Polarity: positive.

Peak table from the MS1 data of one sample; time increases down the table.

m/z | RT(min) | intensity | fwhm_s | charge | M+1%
706.718 | 16.22 | 6.0e1 | 4 | - | -
689.662 | 16.22 | 5.5e1 | 6 | - | -
685.625 | 16.22 | 4.4e1 | 5 | - | -
619.603 | 16.23 | 9.6e1 | 3 | - | -
672.659 | 16.23 | 9.1e1 | 12 | - | -
539.537 | 16.23 | 6.5e1 | 6 | - | -
182.972 | 16.23 | 2.1e1 | 6 | - | -
657.618 | 16.24 | 5.6e1 | 13 | - | -
628.586 | 16.24 | 8.3e1 | 9 | - | -
631.602 | 16.24 | 7.4e1 | 6 | - | -
520.487 | 16.24 | 7.0e1 | 7 | - | -
549.521 | 16.24 | 6.6e1 | 9 | - | -
506.461 | 16.24 | 3.6e1 | 5 | - | -
102.093 | 16.24 | 3.0e1 | 7 | - | -
143.980 | 16.24 | 2.8e1 | 5 | - | -
443.336 | 16.24 | 2.8e1 | 4 | - | -
136.025 | 16.24 | 2.7e1 | 9 | - | -
577.561 | 16.25 | 9.2e1 | 5 | - | -
671.622 | 16.25 | 5.7e1 | 2 | - | -
139.990 | 16.25 | 5.3e1 | 12 | - | -
573.515 | 16.25 | 4.4e1 | 4 | - | -
728.703 | 16.25 | 4.3e1 | 5 | - | -
144.991 | 16.26 | 8.9e1 | 12 | - | -
626.627 | 16.26 | 8.2e1 | 5 | - | -
637.647 | 16.26 | 8.0e1 | 10 | - | -
668.639 | 16.26 | 6.9e1 | 7 | - | -
100.510 | 16.26 | 3.8e1 | 8 | - | -
141.988 | 16.26 | 3.5e1 | 2 | - | -
651.562 | 16.26 | 2.9e1 | 4 | - | -
641.697 | 16.27 | 2.3e1 | 5 | - | -
533.481 | 16.28 | 3.6e1 | 5 | - | -
434.338 | 16.28 | 3.5e1 | 4 | - | -
725.758 | 16.28 | 2.1e1 | 6 | - | -
113.015 | 16.28 | 2.0e1 | 9 | - | -
534.517 | 16.29 | 8.9e1 | 7 | - | -
661.646 | 16.29 | 6.9e1 | 7 | - | -
535.501 | 16.29 | 4.8e1 | 7 | - | -
656.631 | 16.30 | 8.2e1 | 7 | - | -
686.672 | 16.30 | 6.6e1 | 7 | - | -
572.538 | 16.30 | 6.0e1 | 4 | - | -
605.576 | 16.30 | 7.9e1 | 4 | - | -
512.519 | 16.30 | 6.9e1 | 5 | - | -
514.542 | 16.30 | 3.8e1 | 4 | - | -
493.446 | 16.30 | 2.9e1 | 6 | - | -
772.782 | 16.30 | 1.9e1 | 5 | - | -
769.693 | 16.30 | 1.7e1 | 4 | - | -
653.645 | 16.31 | 4.5e1 | 6 | - | -
685.634 | 16.31 | 4.5e1 | 6 | - | -
599.523 | 16.31 | 3.5e1 | 4 | - | -
103.959 | 16.31 | 2.5e1 | 4 | - | -
649.640 | 16.32 | 7.2e1 | 4 | - | -
506.480 | 16.32 | 5.7e1 | 7 | - | -
597.606 | 16.32 | 5.6e1 | 8 | - | -
558.519 | 16.32 | 4.7e1 | 6 | - | -
587.531 | 16.32 | 4.2e1 | 5 | - | -
649.654 | 16.33 | 7.6e1 | 4 | - | -
520.496 | 16.33 | 6.5e1 | 4 | - | -
452.432 | 16.33 | 1.8e1 | 5 | - | -
548.519 | 16.34 | 9.4e1 | 8 | - | -
716.712 | 16.34 | 7.0e1 | 7 | - | -
528.533 | 16.34 | 4.0e1 | 5 | - | -
500.522 | 16.34 | 3.6e1 | 6 | - | -
504.471 | 16.34 | 3.2e1 | 5 | - | -
313.255 | 16.34 | 2.1e1 | 3 | - | -
631.594 | 16.35 | 7.4e1 | 5 | - | -
523.498 | 16.35 | 5.5e1 | 7 | - | -
143.970 | 16.35 | 5.1e1 | 6 | - | -
466.437 | 16.35 | 2.8e1 | 6 | - | -
685.418 | 16.35 | 1.6e1 | 4 | - | -
539.546 | 16.35 | 7.7e1 | 5 | - | -
525.523 | 16.35 | 6.0e1 | 4 | - | -
399.319 | 16.35 | 3.4e1 | 4 | - | -
103.962 | 16.35 | 3.1e1 | 3 | - | -
637.631 | 16.36 | 7.7e1 | 4 | - | -
675.655 | 16.36 | 7.3e1 | 7 | - | -
656.622 | 16.36 | 6.6e1 | 11 | - | -
586.537 | 16.36 | 5.5e1 | 4 | - | -
494.474 | 16.36 | 5.2e1 | 7 | - | -
487.378 | 16.36 | 3.9e1 | 6 | - | -
497.504 | 16.36 | 3.1e1 | 4 | - | -
136.025 | 16.36 | 2.7e1 | 6 | - | -
454.436 | 16.36 | 2.2e1 | 2 | - | -
498.502 | 16.37 | 5.3e1 | 8 | - | -
740.715 | 16.37 | 2.6e1 | 4 | - | -
515.421 | 16.37 | 1.8e1 | 5 | - | -
457.352 | 16.37 | 1.3e1 | 5 | - | -
674.659 | 16.38 | 9.7e1 | 5 | - | -
631.602 | 16.38 | 9.0e1 | 7 | - | -
551.546 | 16.38 | 7.6e1 | 3 | - | -
677.661 | 16.38 | 7.3e1 | 5 | - | -
537.528 | 16.38 | 6.8e1 | 14 | - | -
672.651 | 16.39 | 8.4e1 | 5 | - | -
628.587 | 16.39 | 7.5e1 | 5 | - | -
553.555 | 16.39 | 7.1e1 | 15 | - | -
589.547 | 16.39 | 7.0e1 | 4 | - | -
146.984 | 16.39 | 4.5e1 | 12 | - | -
684.643 | 16.40 | 6.2e1 | 3 | - | -
641.577 | 16.40 | 5.1e1 | 4 | - | -
510.501 | 16.41 | 8.2e1 | 5 | - | -
645.618 | 16.41 | 7.1e1 | 8 | - | -
